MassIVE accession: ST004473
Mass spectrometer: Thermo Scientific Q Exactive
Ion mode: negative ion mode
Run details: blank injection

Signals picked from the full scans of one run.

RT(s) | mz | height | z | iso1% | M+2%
67 | 114.936 | 1.9e5 | - | - | -
67 | 115.007 | 2.0e5 | - | - | -
69 | 114.936 | 2.0e5 | - | - | -
69 | 115.007 | 2.1e5 | - | - | -
71 | 179.038 | 6.6e5 | - | - | -
71 | 208.935 | 1.0e5 | - | - | -
72 | 96.977 | 1.4e5 | - | - | -
74 | 179.038 | 6.6e5 | - | - | -
76 | 76.970 | 1.6e5 | - | - | -
78 | 179.038 | 6.6e5 | - | - | -
78 | 100.986 | 1.2e5 | - | - | -
84 | 179.038 | 5.9e5 | - | - | -
86 | 120.987 | 1.0e5 | - | - | -
88 | 121.072 | 1.1e5 | - | - | -
92 | 115.007 | 1.9e5 | - | - | -
93 | 115.007 | 1.8e5 | - | - | -
94 | 120.988 | 1.1e5 | - | - | -
95 | 179.038 | 5.6e5 | - | - | -
96 | 179.038 | 5.0e5 | - | - | -
102 | 179.038 | 4.4e5 | - | - | -
105 | 130.061 | 1.2e5 | - | - | -
106 | 194.906 | 4.5e5 | - | - | -
108 | 143.991 | 1.4e5 | - | - | -
109 | 235.954 | 2.1e5 | - | - | -
112 | 105.960 | 2.0e5 | - | - | -
112 | 98.949 | 8.9e5 | - | - | -
113 | 100.946 | 2.9e5 | - | - | -
114 | 433.141 | 3.1e5 | - | - | -
114 | 298.943 | 2.6e5 | - | - | -
114 | 490.281 | 1.8e5 | - | - | -
114 | 669.297 | 1.4e5 | - | - | -
114 | 329.069 | 1.2e5 | - | - | -
115 | 243.032 | 3.8e5 | - | - | -
115 | 368.977 | 1.0e5 | - | - | -
116 | 242.911 | 9.8e5 | 1 | 7 | -
116 | 489.278 | 5.7e5 | - | - | -
116 | 293.180 | 3.9e5 | - | - | -
116 | 412.967 | 3.7e5 | - | - | -
116 | 362.970 | 2.7e5 | - | - | -
116 | 307.195 | 1.9e5 | - | - | -
116 | 474.967 | 1.5e5 | - | - | -
116 | 512.960 | 1.1e5 | - | - | -
117 | 309.175 | 2.3e5 | - | - | -
117 | 312.973 | 2.2e5 | - | - | -
117 | 475.289 | 2.4e5 | - | - | -
118 | 265.148 | 9.8e5 | 1 | 14 | -
118 | 179.038 | 4.6e5 | - | - | -
118 | 294.983 | 2.4e5 | - | - | -
118 | 279.164 | 1.7e5 | 1 | 15 | -
118 | 353.201 | 1.2e5 | - | - | -
118 | 535.283 | 3.1e5 | - | - | -
118 | 244.908 | 2.0e5 | - | - | -
118 | 268.983 | 2.0e5 | - | - | -
118 | 218.986 | 1.9e5 | - | - | -
118 | 337.206 | 1.6e5 | - | - | -
118 | 459.231 | 1.4e5 | - | - | -
118 | 281.940 | 1.4e5 | - | - | -
118 | 318.980 | 1.3e5 | - | - | -
118 | 274.980 | 1.2e5 | - | - | -
118 | 212.979 | 8.9e5 | 1 | 5 | -
118 | 285.117 | 1.1e5 | - | - | -
119 | 262.976 | 1.9e5 | - | - | -
119 | 369.136 | 1.5e5 | - | - | -
119 | 455.173 | 1.2e5 | - | - | -
120 | 326.188 | 1.1e6 | 1 | 10 | -
120 | 249.150 | 8.0e5 | 1 | 17 | -
120 | 253.966 | 7.5e5 | 2 | 22 | -
120 | 183.005 | 4.6e5 | - | - | -
120 | 504.945 | 4.0e5 | 1 | 17 | 72
120 | 235.098 | 3.0e5 | - | - | -
120 | 283.111 | 2.2e5 | 1 | 24 | -
120 | 315.137 | 1.9e5 | 1 | 20 | -
120 | 250.145 | 4.5e5 | - | - | -
120 | 471.168 | 1.4e5 | 1 | 24 | -
120 | 653.302 | 1.3e5 | 1 | 41 | -
121 | 162.982 | 4.6e5 | - | - | -
121 | 385.131 | 3.9e5 | 1 | 20 | -
121 | 263.165 | 1.7e5 | - | - | -
121 | 384.135 | 1.0e5 | - | - | -
122 | 182.010 | 9.5e5 | 1 | 8 | -
122 | 210.041 | 1.8e5 | - | - | -
122 | 228.913 | 3.3e5 | - | - | -
122 | 307.159 | 2.3e5 | - | - | -
122 | 277.072 | 1.5e5 | - | - | -
122 | 323.170 | 1.5e5 | - | - | -
122 | 211.036 | 1.4e5 | - | - | -
123 | 118.993 | 1.1e5 | - | - | -
124 | 322.178 | 3.4e5 | - | - | -
124 | 170.986 | 3.4e5 | - | - | -
124 | 275.169 | 2.3e5 | - | - | -
124 | 277.185 | 1.8e5 | - | - | -
124 | 300.081 | 1.8e5 | - | - | -
124 | 317.226 | 1.1e5 | - | - | -
124 | 227.919 | 1.0e5 | - | - | -
125 | 193.087 | 6.8e5 | 1 | 11 | -
125 | 289.194 | 2.6e5 | - | - | -
125 | 287.106 | 2.5e5 | - | - | -
125 | 298.073 | 2.2e5 | - | - | -
125 | 199.017 | 1.5e5 | - | - | -
125 | 359.116 | 1.2e5 | - | - | -
